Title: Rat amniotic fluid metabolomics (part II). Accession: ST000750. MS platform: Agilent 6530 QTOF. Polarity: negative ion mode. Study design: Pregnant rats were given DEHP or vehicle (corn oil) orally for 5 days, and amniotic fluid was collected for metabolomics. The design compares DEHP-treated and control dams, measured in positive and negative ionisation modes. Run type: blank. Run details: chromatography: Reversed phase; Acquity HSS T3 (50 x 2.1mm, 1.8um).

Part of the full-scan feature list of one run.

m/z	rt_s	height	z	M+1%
271.070	214	2.9e4	1	17
181.050	228	2.5e4	1	9
203.002	229	2.6e4	1	8
966.001	229	3.8e4	1	20
119.036	229	1.8e4	1	6
955.971	230	1.2e4	1	21
254.081	232	6.2e4	1	14
218.105	232	5.7e4	1	12
195.052	243	1.7e4	1	10
461.124	256	1.4e4	1	22
129.056	258	6.0e5	1	6
281.101	258	4.3e4	1	15
187.015	258	1.1e4	1	7
197.043	258	3.2e4	1	10
153.019	263	1.9e4	1	8
179.057	264	6.3e4	1	9
203.002	274	5.8e4	1	8
259.130	274	1.7e4	1	13
197.043	281	3.2e4	1	9
187.014	281	1.2e4	1	9
281.100	282	4.1e4	1	14
129.056	282	7.4e5	1	7
330.096	286	2.2e4	1	19
178.051	287	2.0e5	1	10
246.038	287	1.5e4	1	13
209.068	299	1.2e4	1	11
230.013	307	1.2e4	1	13
263.104	312	1.3e5	1	14
331.091	312	1.4e4	1	16
119.036	314	2.3e4	1	7
486.305	315	2.4e4	1	29
297.064	316	1.8e4	1	15
137.037	317	2.6e4	1	6
205.024	317	2.2e4	1	10
347.034	318	1.4e4	1	16
397.004	321	8.5e4	1	16
187.007	321	1.6e6	1	8
254.995	322	2.9e4	1	12
131.071	329	1.4e4	1	9
212.979	331	9.9e4	1	5
168.989	331	6.9e4	1	3
187.129	335	3.2e4	-	-
894.444	343	1.2e4	1	45
230.997	353	3.8e4	1	10
131.071	367	1.2e4	1	8
194.046	372	2.0e4	1	13
361.130	382	1.6e4	1	23
131.071	382	1.8e4	1	9
508.290	383	3.1e4	1	28
595.321	386	3.5e4	1	34
252.045	390	1.1e4	1	15
666.359	395	1.0e5	1	34
345.134	396	1.6e4	1	22
755.385	397	1.5e4	1	45
740.338	398	1.6e4	1	38
199.007	418	6.4e4	1	10
213.018	422	1.9e4	1	11
165.055	424	2.4e4	1	10
256.967	441	1.3e4	1	9
204.067	443	3.5e4	1	15
345.135	445	6.0e4	1	23
145.043	458	1.2e4	1	11
174.956	465	1.8e4	-	-
112.986	472	2.2e4	-	-
205.011	490	1.3e4	1	11
137.024	491	1.6e5	1	8
297.038	491	1.1e5	1	15
547.775	501	7.3e4	2	63
565.763	501	2.2e4	2	59
403.093	508	1.3e4	1	21
691.277	511	1.7e6	1	44
345.135	511	1.5e6	1	21
713.259	511	2.1e5	1	40
381.111	511	1.2e5	1	21
413.122	513	5.6e4	1	23
475.092	513	1.4e4	1	25
245.049	528	5.5e4	1	12
347.151	535	1.9e5	1	21
415.138	535	2.4e4	1	20
383.126	535	1.8e4	1	24
695.307	535	1.2e4	1	41
240.978	539	1.1e4	-	-
766.836	553	2.6e4	2	81
255.087	596	1.1e5	1	13
213.022	600	2.0e4	1	12
604.316	603	1.3e5	2	66
622.304	603	3.3e4	2	69
940.454	617	3.9e4	1	53
187.097	646	3.4e4	1	11
345.155	691	1.3e4	1	18
385.169	694	1.2e4	1	23
159.102	703	2.4e4	1	12
696.773	723	1.4e4	2	76
157.087	727	1.5e4	-	-
495.224	736	1.4e4	1	31
229.054	761	3.5e4	1	13
716.853	773	1.7e4	2	78
383.153	775	3.3e4	1	23
191.108	783	3.3e4	1	13
281.103	783	2.0e4	1	15
235.098	783	5.3e4	1	16
257.080	783	1.3e4	1	18
221.118	783	1.1e4	1	15
159.102	786	1.2e4	1	11
462.177	788	2.1e4	1	27
330.055	790	2.9e4	1	18
395.163	806	3.0e4	1	28
405.192	806	1.6e4	1	26
381.123	811	1.4e4	1	21
345.146	811	1.3e4	1	19
407.208	832	6.9e4	1	25
397.179	832	6.9e4	1	23
381.122	838	1.6e4	1	22
345.145	838	1.3e4	1	19
541.265	840	2.6e4	1	31
313.119	844	2.0e4	1	19
539.250	867	2.5e4	1	32
313.119	868	2.1e4	1	20
369.174	876	3.0e4	-	-
527.214	885	1.1e4	1	29
333.207	918	1.6e4	1	22
583.257	921	3.2e4	1	38
367.159	927	5.4e5	1	20
435.146	927	2.9e4	-	-
350.028	938	6.5e4	1	17
415.198	940	1.3e4	1	23
239.093	944	4.9e5	1	12
307.080	944	2.2e4	1	15
501.175	944	1.3e4	1	28
185.097	947	6.3e4	1	15
229.087	947	2.9e4	1	15
297.073	947	2.3e4	1	16
170.073	947	1.2e4	1	15
242.176	951	3.1e4	1	14
241.087	952	5.0e4	1	17
185.118	954	2.8e4	1	12
413.201	956	3.9e4	1	25
369.175	963	7.2e4	1	22
187.133	982	2.5e4	1	13
331.176	991	2.7e4	1	18
229.144	994	1.3e4	1	14
241.144	997	1.8e4	1	16
369.175	1038	2.0e5	1	21
437.162	1039	1.4e4	1	29
309.170	1039	1.4e4	1	16
187.134	1041	2.2e4	1	12
293.176	1045	1.4e4	1	20
397.206	1049	7.2e4	1	24
279.124	1056	6.0e4	1	16
434.220	1058	1.7e4	1	28
293.176	1061	1.4e4	1	19
448.307	1067	5.5e4	1	29
541.338	1074	1.2e4	1	37
395.190	1074	1.1e4	1	27
292.098	1084	2.0e4	1	21
465.250	1086	1.7e4	1	34
286.145	1091	2.1e4	1	19
539.250	1096	2.1e4	1	29
369.174	1104	1.5e4	1	25
317.059	1113	5.8e4	1	19
231.021	1113	2.5e4	1	17
257.175	1120	1.3e4	1	15
499.291	1121	1.4e4	1	27
446.291	1123	1.8e4	1	29
267.124	1124	3.7e5	1	15
335.111	1124	1.9e4	1	16
505.208	1124	1.7e4	1	30
205.123	1135	2.4e4	1	15
273.110	1135	1.1e4	1	17
531.309	1136	1.2e4	-	-
541.338	1136	2.2e4	1	32
464.302	1138	1.0e5	1	28
511.291	1145	3.0e4	1	34
437.291	1161	1.8e4	1	26
624.336	1166	2.1e4	1	35
556.326	1166	4.6e4	1	28
215.165	1168	1.5e4	1	15
613.359	1169	1.5e4	1	37
525.344	1173	9.6e4	1	31
515.315	1173	3.1e4	1	30
437.291	1177	1.7e4	1	28
239.165	1183	1.4e4	1	15
233.154	1183	1.4e4	1	19
277.181	1190	1.4e4	1	18
580.325	1192	1.2e4	1	30
525.344	1194	6.3e5	1	31
515.315	1194	1.2e5	1	30
995.660	1194	3.3e4	1	62
174.956	1199	2.2e4	-	-
277.145	1206	8.2e4	1	17
498.290	1209	3.0e4	1	30
507.225	1213	1.8e5	1	27
529.208	1213	1.7e4	1	29
448.308	1222	3.9e5	1	28
516.295	1222	2.7e4	1	32
897.622	1222	2.0e4	1	56
397.223	1224	1.2e4	1	25
407.280	1227	3.4e4	1	26
481.281	1230	3.1e4	1	30
437.291	1234	2.5e4	1	29
391.285	1234	2.0e4	1	27
567.317	1241	1.2e4	1	35
448.307	1244	2.0e5	1	29
516.294	1244	1.4e4	1	32
241.181	1253	1.4e4	1	16
376.226	1260	1.9e4	-	-
250.145	1266	2.0e4	1	17
309.207	1267	2.9e4	1	21
315.254	1271	3.7e4	1	19
285.207	1271	1.5e4	1	18
512.296	1279	6.2e4	1	27
271.228	1282	2.5e4	1	19
295.228	1282	1.4e4	1	19
265.148	1284	1.2e4	1	15
317.212	1286	1.4e4	1	22
621.329	1290	1.8e4	1	36
243.196	1290	1.3e4	1	22
295.228	1290	1.7e5	1	19
363.216	1290	1.1e4	1	23
331.204	1291	1.1e4	1	17
507.225	1293	1.6e4	1	31
562.315	1293	1.1e4	1	31
512.301	1294	3.8e5	1	25
502.272	1294	4.5e4	1	24
580.287	1294	2.0e4	1	29
979.600	1294	1.9e4	1	48
447.276	1294	1.8e4	1	30
432.312	1295	1.3e4	1	36
586.315	1296	2.0e4	1	32
271.228	1297	1.7e4	1	19
437.291	1297	8.3e4	1	27
311.223	1298	1.6e5	1	19
333.204	1298	1.3e4	1	22
538.316	1299	5.6e4	1	29
223.170	1300	1.4e4	1	17
659.146	1300	1.4e4	1	47
527.195	1300	1.1e4	1	33
487.327	1302	1.5e4	1	31
463.306	1302	1.4e4	1	29
295.228	1303	1.7e4	-	-
391.286	1303	1.5e5	1	25
427.262	1303	2.0e4	1	28
459.273	1303	1.1e4	1	30
562.316	1304	7.7e4	1	30
552.287	1304	1.2e4	1	32
431.317	1305	1.9e4	1	29
453.322	1305	2.4e4	1	28
586.316	1306	1.3e5	1	31
199.170	1306	3.2e4	1	13
343.229	1306	1.9e4	1	23
576.287	1306	1.7e4	1	34
299.098	1306	1.5e4	1	28
474.264	1306	1.4e4	-	-
297.153	1306	4.0e4	-	-
378.243	1306	3.1e4	1	24
449.256	1307	9.4e4	1	27
498.263	1307	2.5e4	-	-
556.326	1307	1.1e4	1	31
526.315	1308	2.1e4	1	29
297.243	1309	6.4e4	1	20
538.316	1310	3.8e5	1	27
528.287	1310	4.6e4	1	27
606.302	1310	2.0e4	1	32
313.238	1311	1.2e4	1	19
271.228	1312	1.2e4	1	17
319.228	1312	1.6e5	1	22
355.204	1312	1.4e4	1	21
812.544	1312	1.1e4	1	52
387.216	1312	1.1e4	1	23
453.323	1313	3.2e4	1	27
321.242	1313	1.6e4	-	-
429.302	1313	2.9e4	1	31
475.307	1313	2.9e4	1	33
481.353	1316	1.3e4	1	32
636.261	1316	1.1e4	1	44
564.332	1317	6.0e5	1	29
554.303	1317	5.9e4	1	29
632.318	1317	2.3e4	1	33
650.277	1317	1.1e4	1	40
588.332	1318	1.6e5	1	33
526.316	1318	1.3e5	1	27
476.279	1318	8.8e4	-	-
578.302	1318	1.8e4	1	30
612.329	1319	2.7e4	1	35
516.287	1319	1.4e4	1	33
500.279	1320	8.7e4	1	28
524.278	1320	3.5e4	1	30
144.923	1321	1.9e4	1	18
100.934	1321	5.8e4	1	12
130.944	1322	7.6e4	1	13
313.238	1322	2.0e4	1	21
116.928	1322	2.4e4	1	14
225.186	1323	3.9e4	1	17
297.243	1323	3.5e4	1	23
363.254	1323	1.5e4	1	23
636.261	1323	1.0e4	1	42
554.302	1324	6.8e4	1	28
632.318	1324	2.2e4	1	36
650.276	1324	1.3e4	1	45
564.332	1324	9.7e5	1	30
476.280	1326	5.0e5	1	24
588.332	1326	2.1e5	1	32
612.330	1326	3.2e4	1	33
578.303	1326	1.3e4	-	-
500.280	1326	3.1e5	1	27
995.611	1326	2.6e4	1	54
249.186	1326	1.6e4	1	21
524.279	1327	1.4e5	1	30
295.227	1327	1.6e4	1	20
971.611	1327	1.4e4	1	59
540.332	1328	6.7e5	1	27
225.186	1328	1.6e4	1	14
626.277	1328	1.2e4	1	39
530.303	1328	5.4e4	1	27
452.280	1329	2.4e4	-	-
608.319	1329	1.8e4	-	-
552.331	1329	1.8e4	1	30
299.259	1330	6.6e4	1	19
590.347	1331	4.1e4	1	33
130.944	1332	8.3e4	1	13
100.934	1332	6.6e4	1	12
116.928	1332	2.5e4	-	-
385.260	1332	1.6e4	1	23
174.955	1332	1.1e4	-	-
144.923	1332	2.0e4	1	17
311.170	1332	1.3e4	-	-
608.320	1333	2.3e4	1	31
614.347	1333	1.4e4	1	37
530.303	1334	6.9e4	1	27
365.270	1334	3.4e4	1	23
626.277	1334	1.6e4	1	40
540.332	1335	1.1e6	1	28
540.536	1335	7.2e4	-	-
526.295	1335	3.2e4	1	29
452.279	1336	2.3e5	1	23
275.202	1336	2.0e4	1	20
480.312	1336	1.1e4	-	-
478.295	1337	3.8e4	-	-
590.347	1338	9.6e4	1	33
502.295	1338	2.8e4	-	-
251.202	1338	2.8e4	1	17
481.353	1338	2.3e4	1	31
365.270	1339	2.3e4	-	-
614.346	1340	1.5e4	1	37
526.295	1341	1.4e4	1	30
341.270	1341	1.3e4	1	23
634.334	1342	2.3e4	1	30
556.319	1342	5.7e4	1	29
566.348	1343	7.4e5	1	29
478.295	1343	2.3e5	1	25
652.293	1344	1.4e4	-	-
297.243	1345	2.5e4	1	21
271.228	1345	7.0e4	1	17
227.202	1346	2.3e5	1	15
295.191	1346	3.2e4	1	19
483.369	1346	2.8e4	1	31
327.127	1346	2.6e4	1	30
538.335	1346	2.3e4	-	-
273.208	1346	2.0e4	1	14
748.550	1346	1.6e4	1	46
467.372	1346	1.5e4	1	31
539.351	1346	1.3e4	-	-
477.392	1346	1.2e4	-	-
524.337	1347	6.0e4	1	28
346.101	1347	1.2e4	-	-
436.285	1347	5.1e4	-	-
441.359	1347	1.5e4	1	29
616.362	1347	1.4e4	1	31
457.353	1347	1.3e4	1	32
389.256	1348	1.3e4	1	24
554.347	1348	1.0e5	1	27
544.318	1348	1.5e4	1	27
301.218	1349	2.3e5	1	20
337.193	1349	1.1e4	1	23
377.142	1350	2.6e4	1	37
396.117	1350	1.5e4	-	-
638.364	1350	1.2e4	-	-
277.218	1350	4.7e5	1	18
526.353	1350	6.6e4	1	28
345.206	1350	2.3e4	1	21
437.328	1351	2.4e4	-	-
592.363	1351	2.4e4	1	33
485.383	1351	1.4e4	1	31
116.928	1351	2.1e4	-	-
664.419	1351	1.2e4	1	42
327.256	1351	1.1e4	1	25
465.359	1352	4.6e4	1	30
517.390	1352	3.5e4	1	34
391.288	1353	6.4e4	1	27
462.301	1353	2.1e4	-	-
509.384	1353	1.5e4	1	36
568.363	1353	1.9e5	1	30
558.334	1353	2.6e4	-	-
417.301	1353	1.2e4	1	30
636.353	1353	1.2e4	-	-
253.218	1354	4.6e5	1	15
311.169	1354	4.6e4	1	19
321.205	1354	3.3e4	1	19
353.143	1354	2.6e4	-	-
480.311	1354	2.2e4	-	-
